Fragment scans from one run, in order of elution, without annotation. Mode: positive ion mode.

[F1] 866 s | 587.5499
Peak m/z;RA
91.903;10
119.955;6
137.066;9
149.012;6
149.096;8
162.058;8
175.035;8
195.099;9
198.861;7
205.109;9
227.017;7
235.132;13
237.128;9
257.131;7
265.142;12
281.137;7
295.153;12
313.120;12
324.110;7
329.158;20
332.988;7
341.166;6
391.262;7
398.815;7
405.194;7
416.199;7
421.111;9
447.184;6
453.210;9
492.416;7
528.072;7
528.321;9
585.195;8
585.306;12
585.380;9
587.549;100

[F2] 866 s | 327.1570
Peak m/z;RA
90.976;7
123.042;3
137.061;5
152.060;2
154.003;2
155.081;2
159.963;3
177.088;2
178.077;2
197.076;3
203.039;3
213.052;4
217.046;5
225.089;4
227.070;2
231.065;3
239.071;11
241.048;11
242.053;3
253.088;2
254.246;2
259.092;4
269.114;2
271.097;18
272.097;2
281.081;4
281.900;4
285.108;15
286.117;4
296.132;2
297.112;11
298.116;2
307.115;2
325.095;2
325.160;10
327.159;100

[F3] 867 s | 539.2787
Peak m/z;RA
125.022;9
137.056;14
138.064;13
163.112;12
181.079;10
205.116;11
210.151;9
237.108;12
256.261;10
268.968;10
273.800;10
281.080;40
281.292;16
282.083;15
282.280;100
283.276;9
293.178;9
295.147;12
299.261;11
299.299;13
311.301;25
318.796;25
319.165;11
349.163;16
369.177;9
372.119;10
377.207;11
465.229;10
471.812;12
536.323;12
537.258;34
537.300;27
537.386;17
537.481;15
537.534;35
539.276;28

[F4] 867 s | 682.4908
Peak m/z;RA
115.080;81
117.035;46
132.989;87
137.061;49
163.144;54
171.043;47
195.105;74
207.095;50
226.955;64
237.108;75
237.153;47
239.129;46
251.089;54
253.101;67
266.952;46
272.120;50
286.927;46
291.133;85
293.131;51
316.937;46
329.162;49
336.808;46
341.154;61
363.167;56
377.192;46
391.266;51
436.195;46
555.763;51
569.002;57
597.879;46
615.516;100
616.509;58
626.402;50
641.360;47
651.797;76
679.314;78

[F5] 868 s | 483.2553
Peak m/z;RA
90.982;15
101.069;21
137.054;16
139.068;18
160.113;18
179.065;16
179.105;16
181.080;19
203.064;29
205.120;15
207.095;16
212.066;18
213.111;18
221.110;41
223.095;18
235.084;18
235.128;17
237.110;34
243.206;16
243.937;18
277.117;20
277.146;42
295.152;33
297.149;18
313.271;19
315.182;16
317.009;21
319.075;18
323.151;18
365.195;16
393.231;23
435.193;17
441.121;18
481.199;15
481.246;86
483.256;100

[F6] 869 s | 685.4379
Peak m/z;RA
109.067;3
121.062;4
133.103;4
152.114;4
164.110;4
191.115;4
193.078;3
197.081;3
226.960;5
247.813;4
296.162;4
297.123;3
309.162;6
313.127;4
331.260;4
342.984;4
365.130;3
370.193;3
385.084;3
385.181;6
423.253;3
478.880;5
507.264;5
511.359;5
594.907;4
599.452;4
615.498;11
637.519;3
682.494;27
682.996;22
683.275;5
683.328;4
683.428;4
683.489;16
683.639;4
685.436;100

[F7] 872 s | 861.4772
Peak m/z;RA
190.924;3
198.958;5
208.891;2
212.991;2
216.929;4
226.949;5
252.875;6
252.967;2
259.921;2
270.982;5
289.034;3
301.216;4
309.133;2
309.172;2
311.015;3
329.027;8
344.997;2
366.139;3
417.182;2
430.906;4
446.192;2
583.258;24
584.251;6
605.236;12
606.235;6
607.253;4
639.502;5
649.415;2
699.620;2
787.693;2
791.458;3
839.174;2
858.760;3
859.388;3
859.458;3
861.479;100

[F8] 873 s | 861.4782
Peak m/z;RA
90.973;2
158.968;2
182.967;3
198.969;3
205.027;2
226.952;8
228.977;2
231.995;1
252.888;1
270.991;4
286.982;3
288.993;4
323.198;5
329.026;17
333.919;1
357.171;1
420.886;2
423.223;2
522.871;1
559.316;2
583.250;9
584.259;4
585.250;2
605.235;8
606.248;6
607.229;3
639.414;2
639.497;2
640.492;2
657.867;2
731.208;2
792.471;2
817.091;2
858.440;2
859.750;2
861.478;100

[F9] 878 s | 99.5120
Peak m/z;RA
78.998;6
79.996;3
83.995;17
88.005;46
89.002;14
91.002;4
93.001;8
96.009;3
97.010;100
98.006;28

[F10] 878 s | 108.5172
Peak m/z;RA
77.999;26
79.000;32
80.944;14
82.993;13
83.999;21
85.006;13
87.005;26
89.012;13
94.014;13
96.009;30
96.933;17
97.009;40
98.014;100
106.020;22

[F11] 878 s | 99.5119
Peak m/z;RA
78.999;13
79.996;12
81.998;2
82.997;2
84.993;4
87.003;8
87.979;1
88.004;77
89.002;34
92.948;2
93.002;4
97.010;100
98.006;33

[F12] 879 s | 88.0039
Peak m/z;RA
76.999;50
78.000;100
78.928;37
84.000;43
85.007;59
88.005;73

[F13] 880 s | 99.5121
Peak m/z;RA
79.000;28
79.997;2
83.996;4
87.004;16
88.004;53
89.002;20
90.004;4
93.002;7
96.009;5
97.009;100
98.007;45

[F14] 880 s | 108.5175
Peak m/z;RA
77.002;3
77.998;23
80.942;3
82.998;8
83.996;3
85.007;2
86.007;8
87.004;100
87.951;1
88.004;21
89.939;2
95.009;5
96.008;59
97.009;5
98.014;6
99.012;2
99.946;8
100.015;3
102.027;2
106.015;9
107.011;3

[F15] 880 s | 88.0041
Peak m/z;RA
77.998;100
82.998;45
86.006;55
88.001;32

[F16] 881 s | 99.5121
Peak m/z;RA
77.998;28
78.999;40
79.019;36
79.997;15
81.936;7
82.996;10
84.996;4
87.004;93
88.004;100
88.024;19
88.959;3
89.002;12
90.008;18
90.939;11
92.000;21
96.009;30
97.010;92
98.006;47

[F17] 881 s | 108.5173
Peak m/z;RA
77.001;3
77.999;20
78.998;1
79.940;1
82.003;1
82.995;4
86.006;16
87.004;100
88.004;1
88.933;1
90.007;2
94.995;1
95.013;3
96.009;36
96.986;1
96.998;1
98.001;1
99.014;1
100.932;1
104.016;2
105.016;5

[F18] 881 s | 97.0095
Peak m/z;RA
78.004;22
82.996;10
86.006;12
87.003;100
91.095;6
94.018;10
97.010;72

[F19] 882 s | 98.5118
Peak m/z;RA
77.999;12
82.996;3
84.001;2
86.004;2
87.004;100
87.082;2
87.970;2
88.004;10
88.023;3
88.084;3
90.949;1
95.011;4
96.010;53
97.009;10

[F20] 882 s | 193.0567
Peak m/z;RA
84.958;22
99.991;10
105.017;9
115.962;10
125.968;11
128.017;14
133.040;9
134.022;23
143.024;41
151.016;12
151.040;10
151.938;17
151.987;11
152.031;47
153.962;9
155.083;16
160.018;21
161.035;100
163.016;12
164.912;11
165.074;12
168.944;17
169.076;9
170.041;47
172.089;25
173.975;14
175.220;11
179.049;9
180.107;10
182.047;25
183.043;9
184.050;13
184.223;14
186.962;10
187.180;11
193.056;28

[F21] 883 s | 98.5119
Peak m/z;RA
76.999;3
77.998;22
79.942;2
82.998;7
84.944;2
86.005;3
87.004;100
88.003;22
89.967;2
96.010;77
97.010;12

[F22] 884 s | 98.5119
Peak m/z;RA
77.998;28
78.064;1
81.937;3
82.995;8
83.995;2
86.960;2
87.004;100
88.003;4
88.024;2
91.005;2
92.947;2
93.000;2
95.012;5
95.975;2
96.009;63
96.972;2
97.008;12

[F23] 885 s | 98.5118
Peak m/z;RA
78.000;16
78.996;4
79.999;2
81.937;2
83.969;1
84.956;2
86.002;3
86.960;2
87.004;100
87.111;1
88.005;5
88.024;2
90.945;1
95.008;2
96.009;79
97.008;11

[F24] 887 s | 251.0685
Peak m/z;RA
81.070;8
83.926;7
84.961;7
87.946;10
90.949;7
96.941;13
106.921;9
113.962;10
127.007;7
127.989;6
133.967;7
137.096;7
144.915;6
145.877;7
149.014;7
154.938;6
159.029;7
160.001;7
161.034;7
167.104;5
167.865;8
171.974;7
182.069;3
192.952;5
202.896;5
208.910;18
221.065;8
223.063;8
230.074;7
239.070;5
240.175;5
240.906;6
246.920;5
247.954;9
251.070;100

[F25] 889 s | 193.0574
Peak m/z;RA
79.053;11
84.961;12
98.986;12
110.009;17
116.014;11
123.963;34
130.968;12
131.001;12
134.975;10
135.043;35
137.108;16
143.028;55
146.984;13
147.967;11
150.025;11
150.107;15
152.031;75
154.053;12
156.040;11
156.099;16
158.997;11
160.020;36
161.034;90
165.007;12
169.177;11
170.040;100
170.911;12
178.026;11
179.046;78
181.139;15
182.053;12
184.086;11
185.056;23
189.055;19
191.053;11
193.058;29

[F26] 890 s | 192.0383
Peak m/z;RA
84.958;30
88.968;39
95.085;33
99.032;32
108.958;76
110.008;28
113.964;51
123.965;100
128.067;36
128.948;34
133.046;39
133.960;37
135.044;64
137.966;55
146.961;40
149.940;80
150.017;29
150.094;47
150.953;43
151.932;38
151.952;36
160.018;93
160.958;38
161.035;45
162.985;53
163.021;39
164.994;31
167.950;60
172.027;74
172.083;76
174.061;44
181.030;45
182.049;41
184.993;39
190.021;33
192.035;39

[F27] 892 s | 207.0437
Peak m/z;RA
84.959;100
116.964;7
125.987;45
128.949;21
131.975;8
134.964;6
140.992;10
141.067;7
141.985;23
143.998;24
144.983;6
155.007;18
161.060;10
162.013;19
162.953;9
164.982;14
165.070;10
168.915;7
169.872;9
175.073;10
179.009;6
180.145;11
187.067;13
194.050;10
196.034;11
200.047;8
201.091;9
203.054;7
205.061;12
207.045;21

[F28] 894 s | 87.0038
Peak m/z;RA
77.999;32
87.003;100

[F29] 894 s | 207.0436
Peak m/z;RA
84.960;100
88.969;20
113.963;19
122.106;23
125.985;84
128.954;37
135.081;20
141.986;25
142.988;20
143.998;28
146.970;22
147.020;18
154.964;25
159.046;20
162.005;80
162.032;15
164.925;18
164.973;32
166.013;20
172.192;18
173.036;27
175.023;20
175.075;27
182.069;15
184.025;25
184.053;19
184.925;24
184.998;15
187.035;26
196.043;19
197.035;26
197.976;29
200.047;36
200.950;25
202.964;28
207.041;61

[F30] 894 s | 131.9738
Peak m/z;RA
80.994;22
85.084;7
86.097;36
86.948;4
88.012;37
89.940;26
90.906;31
90.948;10
90.976;25
99.093;8
103.957;19
104.010;21
106.021;11
107.951;17
112.970;8
113.013;9
113.964;9
114.092;11
114.931;9
115.967;26
116.973;11
117.933;12
119.014;12
119.945;13
121.968;8
122.019;100
125.962;11
128.948;6
131.972;23

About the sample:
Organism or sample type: Citrus sinensis
Mass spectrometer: maXis 4G
Preparation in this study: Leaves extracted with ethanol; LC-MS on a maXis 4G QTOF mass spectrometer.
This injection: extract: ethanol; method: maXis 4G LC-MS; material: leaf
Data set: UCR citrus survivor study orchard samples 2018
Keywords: citrus, greening, HLB, leaf, orchard, florida
